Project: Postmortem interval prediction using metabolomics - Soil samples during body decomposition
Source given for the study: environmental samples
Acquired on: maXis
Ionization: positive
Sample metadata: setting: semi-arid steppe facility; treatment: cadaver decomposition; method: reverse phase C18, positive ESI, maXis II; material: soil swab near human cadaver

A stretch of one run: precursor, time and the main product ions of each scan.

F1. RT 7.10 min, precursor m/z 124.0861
107.0419 ... 13;
124.0870 ... 100

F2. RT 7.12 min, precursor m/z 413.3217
95.0893 ... 2;
109.1053 ... 2;
133.1023 ... 2;
137.0864 ... 2;
157.0978 ... 2;
161.1273 ... 3;
163.1018 ... 2;
173.1333 ... 3;
191.1700 ... 2;
199.1469 ... 2;
203.1396 ... 2;
211.1429 ... 3;
215.1386 ... 2;
215.1795 ... 2;
219.1966 ... 3;
221.1601 ... 2;
227.1736 ... 2;
228.0627 ... 3;
252.1851 ... 2;
253.1500 ... 2;
257.1875 ... 2;
271.1972 ... 3;
301.3031 ... 2;
343.2700 ... 2;
345.1252 ... 2;
377.3409 ... 2;
378.3258 ... 2;
393.2865 ... 2;
393.3656 ... 3;
394.3646 ... 2;
395.3627 ... 2;
409.3861 ... 2;
411.2945 ... 4;
411.3129 ... 5;
411.3557 ... 14;
413.3198 ... 100

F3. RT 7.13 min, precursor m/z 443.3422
117.0774 ... 21;
149.0538 ... 49;
171.1019 ... 27;
173.0991 ... 43;
177.0035 ... 28;
179.0614 ... 51;
185.1261 ... 23;
195.1218 ... 21;
195.1458 ... 27;
199.1228 ... 27;
201.1466 ... 29;
203.0941 ... 22;
231.1394 ... 21;
233.0787 ... 43;
236.1238 ... 30;
238.1344 ... 27;
243.1585 ... 31;
243.1759 ... 25;
257.1475 ... 36;
258.9803 ... 22;
259.1466 ... 23;
271.1730 ... 44;
275.1652 ... 41;
299.2292 ... 23;
315.3060 ... 26;
323.2437 ... 37;
347.2313 ... 22;
365.1357 ... 33;
365.3096 ... 24;
381.1427 ... 23;
389.1211 ... 27;
389.1621 ... 44;
426.3514 ... 23;
427.3200 ... 24;
429.3299 ... 30;
441.3174 ... 100

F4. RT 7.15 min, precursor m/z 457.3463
95.0464 ... 3;
112.1172 ... 5;
121.0937 ... 4;
149.0579 ... 4;
175.1423 ... 4;
177.1220 ... 4;
181.0067 ... 5;
181.1095 ... 7;
183.1175 ... 4;
185.1351 ... 4;
187.0761 ... 4;
191.1362 ... 4;
191.1836 ... 5;
199.1174 ... 4;
204.1163 ... 3;
212.1424 ... 7;
221.1548 ... 4;
233.0435 ... 5;
233.1591 ... 4;
237.2147 ... 5;
245.2265 ... 4;
271.1233 ... 5;
312.2430 ... 3;
325.2836 ... 11;
326.2047 ... 5;
396.3597 ... 6;
412.3589 ... 5;
416.0827 ... 3;
421.3354 ... 4;
438.3276 ... 5;
439.2947 ... 4;
439.3561 ... 9;
442.3516 ... 5;
455.2775 ... 4;
455.3287 ... 15;
457.3459 ... 100

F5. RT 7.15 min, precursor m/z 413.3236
95.0824 ... 4;
121.0947 ... 2;
137.1094 ... 2;
148.9273 ... 3;
161.0876 ... 1;
171.1104 ... 1;
229.1557 ... 1;
236.1432 ... 2;
239.1651 ... 3;
239.2189 ... 2;
253.1950 ... 2;
263.1589 ... 1;
279.1986 ... 2;
279.2333 ... 3;
288.2235 ... 4;
299.2507 ... 4;
326.1842 ... 2;
383.3574 ... 2;
393.3271 ... 3;
394.3380 ... 2;
395.2856 ... 2;
397.3043 ... 1;
411.2258 ... 2;
411.2870 ... 2;
411.3549 ... 19;
413.3204 ... 100

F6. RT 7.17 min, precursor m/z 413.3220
107.0837 ... 4;
109.1015 ... 3;
119.0851 ... 4;
127.0210 ... 5;
141.0932 ... 6;
171.0073 ... 4;
175.0944 ... 3;
189.0717 ... 4;
193.1209 ... 5;
197.1457 ... 5;
202.1338 ... 3;
208.1476 ... 4;
213.1604 ... 2;
221.0782 ... 3;
221.1130 ... 3;
227.1614 ... 5;
231.1457 ... 3;
235.2493 ... 4;
249.2668 ... 6;
271.2064 ... 6;
281.2505 ... 4;
299.2585 ... 4;
341.2731 ... 5;
349.2682 ... 3;
370.2100 ... 5;
393.3633 ... 3;
395.3613 ... 4;
397.3325 ... 3;
398.2892 ... 4;
410.8422 ... 2;
411.1560 ... 3;
411.2576 ... 4;
411.3105 ... 7;
411.3652 ... 24;
411.6583 ... 2;
413.3233 ... 100

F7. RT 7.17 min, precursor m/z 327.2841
97.0934 ... 16;
105.0617 ... 8;
107.0774 ... 8;
127.0980 ... 9;
135.1235 ... 12;
167.0705 ... 6;
169.0820 ... 12;
169.1083 ... 9;
195.2059 ... 11;
198.1017 ... 5;
227.1819 ... 8;
239.1864 ... 10;
245.2257 ... 7;
247.1912 ... 5;
269.1422 ... 7;
273.2283 ... 21;
274.2527 ... 11;
283.0981 ... 4;
291.2704 ... 19;
307.2543 ... 9;
312.2503 ... 9;
324.0869 ... 9;
325.0878 ... 10;
325.1984 ... 100;
325.2745 ... 14

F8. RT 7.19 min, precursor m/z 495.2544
127.1556 ... 4;
129.0234 ... 4;
133.0801 ... 3;
159.1241 ... 2;
177.0958 ... 4;
195.1119 ... 3;
195.1317 ... 2;
197.1178 ... 5;
209.1171 ... 3;
226.1090 ... 3;
237.0381 ... 3;
245.1931 ... 3;
269.2380 ... 3;
285.2770 ... 2;
327.0379 ... 4;
327.0577 ... 4;
337.0969 ... 3;
353.3412 ... 3;
354.1904 ... 5;
380.3298 ... 2;
383.1281 ... 9;
415.9037 ... 3;
439.1352 ... 3;
439.1679 ... 14;
439.1990 ... 25;
440.1190 ... 2;
440.1932 ... 9;
455.3532 ... 5;
458.3221 ... 4;
479.4027 ... 3;
480.2646 ... 3;
492.3611 ... 3;
493.2459 ... 4;
493.3165 ... 10;
493.3626 ... 7;
495.2578 ... 100

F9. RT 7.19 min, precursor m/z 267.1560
155.0957 ... 81;
171.1023 ... 88;
173.0919 ... 100;
240.0630 ... 62;
264.9977 ... 96;
265.1554 ... 92

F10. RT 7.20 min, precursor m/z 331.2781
95.0852 ... 27;
106.0416 ... 15;
111.1188 ... 19;
123.0822 ... 16;
149.0582 ... 100;
205.0803 ... 15;
225.1579 ... 13;
239.2138 ... 14;
240.2436 ... 15;
262.1224 ... 7;
292.1647 ... 5;
313.2648 ... 30;
313.2996 ... 22;
314.2394 ... 9;
314.2712 ... 15;
315.1053 ... 12;
315.1358 ... 13;
329.2418 ... 14

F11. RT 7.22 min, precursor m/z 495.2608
105.0261 ... 17;
135.0791 ... 11;
222.1208 ... 15;
233.0894 ... 17;
244.1420 ... 13;
245.0489 ... 13;
249.1056 ... 14;
251.2305 ... 23;
261.1020 ... 21;
273.2429 ... 11;
275.2516 ... 18;
283.1396 ... 19;
291.1717 ... 11;
317.2669 ... 15;
325.1778 ... 20;
327.0180 ... 14;
330.2045 ... 21;
331.2164 ... 15;
337.0892 ... 14;
345.1891 ... 18;
347.2206 ... 12;
366.1152 ... 12;
383.1156 ... 20;
417.2871 ... 11;
429.3373 ... 14;
439.2076 ... 16;
441.1782 ... 15;
449.3391 ... 15;
457.3055 ... 15;
461.3270 ... 15;
475.3307 ... 15;
492.3428 ... 13;
493.1869 ... 14;
493.2478 ... 21;
493.2982 ... 100;
493.3298 ... 84

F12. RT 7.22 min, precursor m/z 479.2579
121.0963 ... 6;
125.0549 ... 7;
143.0750 ... 8;
150.1038 ... 5;
151.0789 ... 6;
171.0697 ... 6;
233.1554 ... 9;
241.0700 ... 9;
241.1460 ... 7;
263.1004 ... 6;
267.0922 ... 5;
267.1434 ... 5;
277.2197 ... 8;
284.1646 ... 7;
309.1624 ... 6;
319.0710 ... 5;
353.2711 ... 5;
355.2009 ... 9;
361.1888 ... 7;
367.1456 ... 8;
388.2828 ... 5;
392.2756 ... 5;
399.0864 ... 5;
415.2179 ... 5;
415.3551 ... 6;
423.1884 ... 7;
458.3607 ... 7;
459.3535 ... 5;
460.2913 ... 9;
461.3264 ... 8;
462.3068 ... 9;
462.3654 ... 9;
463.2733 ... 6;
477.2263 ... 27;
477.3383 ... 19;
479.2562 ... 100

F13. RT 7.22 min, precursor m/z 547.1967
91.0528 ... 11;
119.0801 ... 5;
155.0884 ... 7;
163.0664 ... 5;
196.0071 ... 7;
233.0799 ... 12;
234.0722 ... 6;
279.1112 ... 6;
283.1655 ... 6;
287.1685 ... 6;
319.2262 ... 8;
335.1133 ... 4;
337.0335 ... 5;
337.1029 ... 100;
338.0140 ... 7;
338.1154 ... 21;
339.0476 ... 4;
339.0808 ... 5;
340.1131 ... 4;
360.1228 ... 5;
365.1334 ... 4;
365.1634 ... 6;
375.1642 ... 6;
424.2632 ... 4;
449.2802 ... 5;
469.2764 ... 4;
498.3163 ... 4;
511.3996 ... 4;
526.3864 ... 4;
528.3477 ... 4;
529.4077 ... 6;
545.3759 ... 29;
545.4051 ... 33

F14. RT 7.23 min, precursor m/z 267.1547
125.0952 ... 12;
179.0550 ... 12;
249.0786 ... 9;
250.1889 ... 14;
267.1530 ... 100

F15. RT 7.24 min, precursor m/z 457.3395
95.0911 ... 13;
121.0988 ... 14;
129.1173 ... 9;
133.0896 ... 9;
160.1211 ... 10;
162.1012 ... 12;
171.0783 ... 9;
179.0565 ... 13;
183.1409 ... 10;
201.0696 ... 19;
202.1140 ... 10;
206.1929 ... 10;
217.1518 ... 11;
227.1013 ... 10;
229.1926 ... 9;
233.1875 ... 11;
235.0501 ... 10;
239.1864 ... 11;
241.1660 ... 12;
257.2183 ... 13;
295.2331 ... 9;
301.2502 ... 10;
348.1316 ... 11;
395.2972 ... 9;
395.3261 ... 13;
396.3408 ... 13;
414.3863 ... 9;
421.2680 ... 9;
421.3286 ... 16;
422.1750 ... 10;
438.3398 ... 15;
439.3112 ... 12;
439.3544 ... 21;
440.3459 ... 14;
441.3294 ... 14;
455.3497 ... 100

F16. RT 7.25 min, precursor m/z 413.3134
123.1194 ... 15;
133.0761 ... 14;
133.1011 ... 13;
134.0963 ... 12;
139.1339 ... 11;
147.0829 ... 13;
159.1117 ... 25;
160.1132 ... 11;
183.1205 ... 16;
191.1868 ... 11;
201.1500 ... 15;
215.1826 ... 14;
227.0983 ... 16;
231.1812 ... 16;
239.1841 ... 15;
241.1863 ... 21;
255.2150 ... 14;
259.1718 ... 11;
269.2190 ... 11;
274.1447 ... 12;
287.2238 ... 11;
288.2818 ... 17;
317.2503 ... 16;
344.3287 ... 11;
353.3069 ... 16;
369.3129 ... 15;
369.3413 ... 13;
393.2764 ... 14;
393.3415 ... 33;
395.3582 ... 100;
396.2461 ... 11;
396.3654 ... 42;
397.3084 ... 14;
410.3259 ... 11;
411.3483 ... 44;
411.3798 ... 32

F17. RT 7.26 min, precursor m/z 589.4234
126.0453 ... 1;
157.0943 ... 2;
175.0158 ... 2;
209.1431 ... 1;
257.1492 ... 2;
259.1927 ... 2;
271.1521 ... 2;
271.1660 ... 1;
292.1557 ... 2;
294.1398 ... 1;
299.0910 ... 1;
304.1557 ... 2;
307.2567 ... 2;
317.1571 ... 3;
337.0996 ... 6;
393.3331 ... 2;
395.3670 ... 2;
399.2965 ... 2;
411.2640 ... 2;
411.3570 ... 17;
411.9497 ... 2;
412.1903 ... 2;
412.3656 ... 5;
419.3287 ... 2;
443.3630 ... 2;
456.1763 ... 1;
465.3277 ... 2;
535.2460 ... 2;
571.4432 ... 2;
572.4348 ... 2;
586.0751 ... 2;
586.2582 ... 2;
587.2904 ... 4;
587.3790 ... 2;
587.4239 ... 2;
589.4260 ... 100

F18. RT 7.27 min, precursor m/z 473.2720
97.1013 ... 15;
109.1062 ... 17;
114.0315 ... 16;
147.0675 ... 15;
157.1052 ... 16;
159.0248 ... 18;
160.0325 ... 18;
161.1332 ... 33;
184.9859 ... 15;
187.0008 ... 16;
191.1787 ... 23;
203.0168 ... 23;
213.0153 ... 15;
213.0839 ... 16;
221.1518 ... 20;
227.1216 ... 18;
230.2020 ... 15;
231.0115 ... 45;
241.0697 ... 16;
254.1874 ... 15;
261.1142 ... 34;
279.2277 ... 17;
286.1963 ... 17;
287.0727 ... 100;
315.1425 ... 64;
328.2440 ... 17;
343.1442 ... 40;
344.1437 ... 23;
361.1551 ... 19;
371.1537 ... 32;
371.2010 ... 83;
417.1517 ... 20;
455.3510 ... 35;
471.1440 ... 17;
471.3285 ... 77;
473.2758 ... 30

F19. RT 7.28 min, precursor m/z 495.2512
89.0114 ... 2;
133.0794 ... 1;
149.0622 ... 1;
180.9850 ... 1;
219.1962 ... 1;
235.1311 ... 1;
279.0794 ... 1;
283.1624 ... 1;
285.2577 ... 1;
291.1909 ... 1;
319.2282 ... 1;
329.3073 ... 2;
349.2463 ... 2;
379.1891 ... 1;
380.2473 ... 2;
383.1221 ... 2;
383.1494 ... 1;
385.0688 ... 2;
385.1281 ... 2;
433.2973 ... 1;
435.3807 ... 1;
439.1062 ... 1;
439.1819 ... 4;
440.2002 ... 2;
441.2018 ... 5;
442.2165 ... 1;
476.3283 ... 1;
478.9405 ... 1;
479.3604 ... 2;
479.4001 ... 3;
480.3870 ... 4;
492.3409 ... 1;
493.2414 ... 1;
493.2986 ... 3;
493.3396 ... 5;
495.2566 ... 100

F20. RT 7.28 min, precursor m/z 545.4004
163.1144 ... 3;
177.1327 ... 2;
211.1438 ... 2;
211.8728 ... 2;
227.2229 ... 2;
233.0416 ... 3;
233.0723 ... 2;
234.0664 ... 2;
234.1452 ... 2;
236.0501 ... 2;
241.2460 ... 2;
249.1528 ... 2;
257.0491 ... 2;
259.1115 ... 2;
269.2026 ... 2;
275.1151 ... 2;
317.1890 ... 2;
333.2766 ... 2;
337.0535 ... 3;
337.1039 ... 39;
338.0758 ... 3;
338.1061 ... 4;
339.1187 ... 3;
353.1614 ... 2;
405.3205 ... 2;
469.3329 ... 2;
483.2290 ... 2;
488.2297 ... 2;
508.4008 ... 2;
527.4304 ... 2;
542.4738 ... 3;
543.3585 ... 2;
543.3895 ... 3;
545.4009 ... 100

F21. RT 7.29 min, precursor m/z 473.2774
95.0807 ... 17;
109.0538 ... 17;
113.0314 ... 17;
163.0811 ... 17;
169.0770 ... 25;
169.0916 ... 20;
175.0695 ... 17;
179.0496 ... 18;
196.9769 ... 18;
203.0198 ... 18;
204.0293 ... 23;
209.1904 ... 23;
212.9949 ... 32;
221.0957 ... 22;
232.0291 ... 15;
261.1129 ... 31;
261.2516 ... 22;
279.1655 ... 20;
287.0374 ... 25;
287.0713 ... 18;
315.1210 ... 19;
315.1487 ... 45;
317.1572 ... 36;
335.2617 ... 15;
343.0757 ... 16;
367.2441 ... 15;
371.0759 ... 16;
373.2285 ... 19;
411.2746 ... 14;
411.3275 ... 33;
414.3833 ... 15;
455.3362 ... 18;
471.2455 ... 38;
471.2868 ... 43;
471.3262 ... 100;
471.3776 ... 28

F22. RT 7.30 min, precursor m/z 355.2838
90.0403 ... 13;
95.0201 ... 11;
117.0689 ... 9;
121.1050 ... 14;
147.0577 ... 10;
225.0696 ... 10;
240.2062 ... 7;
247.2388 ... 9;
251.2237 ... 7;
263.2331 ... 6;
265.2310 ... 8;
277.2797 ... 8;
292.3192 ... 9;
299.2125 ... 7;
331.2282 ... 14;
331.2887 ... 11;
332.2558 ... 13;
332.2814 ... 7;
332.3153 ... 10;
349.3409 ... 7;
353.0790 ... 7;
353.1844 ... 7;
353.2236 ... 24;
353.2692 ... 5;
355.2798 ... 100

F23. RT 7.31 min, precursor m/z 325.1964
95.0870 ... 8;
113.0649 ... 7;
148.0804 ... 6;
151.0684 ... 3;
167.0853 ... 5;
177.1674 ... 3;
190.1197 ... 5;
221.1808 ... 5;
308.2757 ... 3;
323.1312 ... 5;
323.1910 ... 11;
325.1968 ... 100

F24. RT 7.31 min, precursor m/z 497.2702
111.1114 ... 5;
118.0864 ... 3;
133.0961 ... 5;
149.0547 ... 5;
149.0867 ... 2;
167.1464 ... 3;
173.0831 ... 4;
177.0365 ... 2;
202.1543 ... 3;
233.1607 ... 3;
257.0310 ... 3;
261.0854 ... 3;
261.1089 ... 4;
330.0766 ... 3;
337.1011 ... 5;
365.1750 ... 8;
366.1986 ... 7;
367.1651 ... 3;
385.1388 ... 7;
394.1823 ... 3;
437.2924 ... 3;
437.3453 ... 3;
439.1768 ... 3;
441.0924 ... 3;
441.1996 ... 22;
442.1878 ... 4;
442.2148 ... 3;
446.3194 ... 3;
479.3665 ... 8;
479.4068 ... 7;
482.3379 ... 3;
494.3557 ... 3;
495.2596 ... 37;
495.3449 ... 4;
495.3822 ... 3;
497.2741 ... 100

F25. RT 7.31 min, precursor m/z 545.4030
155.0716 ... 6;
163.0792 ... 4;
165.0544 ... 4;
183.1100 ... 6;
198.1060 ... 6;
233.0553 ... 5;
233.0754 ... 7;
305.1721 ... 4;
317.1519 ... 6;
337.0974 ... 100;
338.1106 ... 25;
372.1703 ... 6;
543.3262 ... 4;
545.4006 ... 62

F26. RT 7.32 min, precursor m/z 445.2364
135.0205 ... 12;
149.0996 ... 11;
167.9959 ... 17;
169.1601 ... 9;
173.0982 ... 8;
174.0942 ... 9;
177.0367 ... 17;
179.0376 ... 13;
179.1066 ... 9;
211.1231 ... 9;
213.1741 ... 14;
215.0858 ... 10;
233.0475 ... 13;
233.0729 ... 24;
233.1427 ... 10;
269.1989 ... 13;
273.2635 ... 8;
287.1910 ... 11;
304.3039 ... 10;
315.0908 ... 10;
371.3715 ... 9;
381.3628 ... 13;
382.3222 ... 9;
383.2820 ... 9;
389.1276 ... 9;
409.3338 ... 10;
419.3639 ... 9;
425.3293 ... 22;
427.3202 ... 11;
428.3213 ... 16;
428.3529 ... 16;
429.3254 ... 9;
430.3317 ... 9;
443.2765 ... 33;
443.3383 ... 100;
445.2308 ... 65

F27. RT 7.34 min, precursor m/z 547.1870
97.0559 ... 5;
105.0341 ... 5;
151.0627 ... 6;
217.1178 ... 4;
233.0402 ... 4;
233.0799 ... 11;
233.1210 ... 5;
234.0531 ... 4;
234.0858 ... 9;
239.0401 ... 5;
264.2378 ... 5;
274.1398 ... 5;
291.1268 ... 4;
335.8662 ... 5;
337.0405 ... 8;
337.1041 ... 100;
338.0415 ... 6;
338.1074 ... 27;
390.1826 ... 5;
398.2131 ... 5;
422.2298 ... 4;
465.3719 ... 6;
481.3210 ... 5;
487.3055 ... 6;
504.3741 ... 5;
517.2671 ... 4;
545.3617 ... 10;
545.4026 ... 21

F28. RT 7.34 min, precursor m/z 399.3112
133.0868 ... 10;
163.1526 ... 4;
195.0659 ... 9;
200.1536 ... 12;
203.1579 ... 10;
233.0734 ... 6;
261.2557 ... 5;
282.1622 ... 4;
297.2336 ... 4;
322.3005 ... 4;
323.1856 ... 8;
347.9095 ... 5;
353.2421 ... 3;
366.3153 ... 2;
378.6668 ... 5;
379.2937 ... 10;
379.9063 ... 8;
383.2739 ... 6;
384.3223 ... 4;
397.3204 ... 18;
397.3663 ... 13;
399.3129 ... 100

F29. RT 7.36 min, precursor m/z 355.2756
113.0812 ... 66;
125.0986 ... 35;
201.1161 ... 70;
233.0949 ... 40;
279.2383 ... 41;
313.2807 ... 77;
331.2599 ... 41;
331.3104 ... 100;
335.0911 ... 51;
335.3102 ... 83;
338.2820 ... 30;
338.3167 ... 42;
339.3009 ... 12;
349.3069 ... 42;
353.2122 ... 86;
353.2697 ... 61;
353.3127 ... 86

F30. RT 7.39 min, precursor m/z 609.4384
109.1033 ... 15;
157.1018 ... 19;
159.1130 ... 22;
162.0768 ... 15;
173.0439 ... 25;
179.1024 ... 18;
185.1390 ... 22;
199.1523 ... 14;
211.0895 ... 13;
211.1543 ... 15;
234.1413 ... 17;
239.1740 ... 17;
247.1180 ... 15;
257.2357 ... 14;
263.2021 ... 13;
265.2552 ... 14;
267.1565 ... 21;
271.1474 ... 14;
273.2734 ... 15;
289.9892 ... 14;
290.1985 ... 15;
295.2215 ... 13;
365.1123 ... 15;
369.2396 ... 14;
376.1169 ... 18;
393.3482 ... 53;
394.3610 ... 29;
405.0990 ... 14;
411.3640 ... 100;
412.3658 ... 57;
420.2671 ... 14;
429.3701 ... 44;
447.3394 ... 26;
447.3815 ... 30;
607.3380 ... 18;
607.3941 ... 37
